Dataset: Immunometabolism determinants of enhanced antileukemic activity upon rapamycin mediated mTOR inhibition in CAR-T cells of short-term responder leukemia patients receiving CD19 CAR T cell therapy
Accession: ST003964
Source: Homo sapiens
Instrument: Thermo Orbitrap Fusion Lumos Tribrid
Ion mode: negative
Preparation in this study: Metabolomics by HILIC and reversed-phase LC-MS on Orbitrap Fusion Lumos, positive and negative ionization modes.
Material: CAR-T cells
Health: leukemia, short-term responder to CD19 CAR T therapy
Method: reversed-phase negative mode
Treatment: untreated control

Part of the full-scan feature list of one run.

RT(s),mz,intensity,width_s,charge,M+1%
965,209.0041,7.2e5,97,-,-
965,226.9947,6.6e5,93,-,-
965,605.0263,3.1e5,6,-,-
965,625.0499,2.7e5,27,-,-
965,224.9974,2.5e5,21,-,-
966,423.0273,2.7e5,52,-,-
966,170.9875,6.8e5,109,-,-
966,609.0178,3.4e5,27,-,-
966,725.0416,3.0e5,19,-,-
966,277.0098,2.8e5,95,-,-
966,421.0297,2.5e5,10,-,-
967,276.9913,6.2e5,105,-,-
967,173.0031,3.4e5,114,-,-
967,212.9977,3.3e5,113,-,-
967,593.0057,3.3e5,34,-,-
967,729.0175,3.2e5,51,-,-
967,521.0437,2.6e5,37,-,-
967,164.9969,2.6e5,84,-,-
967,525.0557,2.5e5,28,-,-
967,621.0383,2.5e5,4,-,-
967,142.9926,2.4e5,41,-,-
967,361.0294,2.3e5,5,-,-
967,649.0316,2.0e5,2,-,-
967,185.0030,2.0e5,11,-,-
968,557.0246,4.7e5,97,-,-
968,651.0266,4.4e5,105,-,-
968,675.0458,3.5e5,31,-,-
968,593.0252,2.8e5,7,-,-
968,200.9980,2.7e5,101,-,-
968,571.0410,2.5e5,19,-,-
968,392.9807,2.1e5,9,-,-
968,553.0316,2.1e5,6,-,-
968,495.0456,2.0e5,3,-,-
969,451.0391,7.5e5,101,-,-
969,583.0395,5.0e5,144,-,-
969,229.0094,3.2e5,116,-,-
969,154.9926,3.2e5,97,-,-
969,629.0243,4.4e5,100,-,-
969,565.0487,3.9e5,199,-,-
969,238.9947,3.8e5,113,-,-
969,665.0420,3.5e5,78,-,-
969,285.0165,2.8e5,99,-,-
969,647.0509,2.1e5,6,-,-
970,647.0149,4.1e5,100,-,-
970,496.9868,2.3e5,8,-,-
971,176.9979,5.7e5,96,-,-
971,190.9937,4.0e5,112,-,-
971,450.9840,2.6e5,10,-,-
971,573.0376,2.5e5,6,-,-
971,665.0057,2.3e5,11,-,-
971,531.0465,2.1e5,6,-,-
972,715.0378,3.2e5,67,-,-
972,515.0336,2.3e5,23,-,-
972,523.0400,2.7e5,17,-,-
972,327.0250,1.8e5,6,-,-
973,306.9825,3.0e5,109,-,-
973,509.4209,2.3e5,2,-,-
973,334.9772,2.0e5,7,-,-
973,711.0267,3.8e5,101,-,-
973,128.9968,3.4e5,118,-,-
973,390.9840,2.0e5,7,-,-
973,667.0219,2.0e5,6,-,-
974,201.0769,1.7e5,3,-,-
978,290.9878,5.4e5,98,-,-
978,615.0453,2.8e5,4,-,-
978,171.0074,2.1e5,10,-,-
978,775.0371,2.0e5,7,-,-
979,559.0409,4.1e5,100,-,-
979,611.0151,3.3e5,4,-,-
979,591.5722,2.9e5,15,-,-
979,665.0411,2.9e5,3,-,-
979,605.0263,2.6e5,14,-,-
979,531.0464,2.1e5,7,-,-
980,465.0547,2.4e5,5,-,-
980,639.0283,2.4e5,13,-,-
980,317.0231,2.1e5,6,-,-
980,406.0202,2.4e5,10,-,-
980,341.0221,2.3e5,12,-,-
980,761.0224,2.3e5,8,-,-
980,423.0266,2.0e5,4,-,-
981,354.9834,7.2e5,87,-,-
981,298.9939,6.8e5,94,-,-
981,338.9885,6.1e5,103,-,-
981,366.9834,4.4e5,90,-,-
981,116.9957,2.4e5,13,-,-
981,236.9793,2.3e5,15,-,-
982,313.0786,5.9e5,4,-,-
982,519.0085,4.1e5,88,-,-
982,701.0228,3.6e5,71,-,-
982,725.0414,2.4e5,10,-,-
982,165.0409,4.7e5,7,-,-
982,655.1590,4.2e5,4,1,60
982,132.9912,1.8e5,5,-,-
983,254.9865,6.8e5,101,-,-
983,266.9867,6.1e5,77,-,-
983,258.9812,4.6e5,47,-,-
983,270.9812,3.7e5,102,-,-
983,327.0250,2.1e5,9,-,-
983,523.0400,2.1e5,3,-,-
983,427.0400,2.0e5,11,-,-
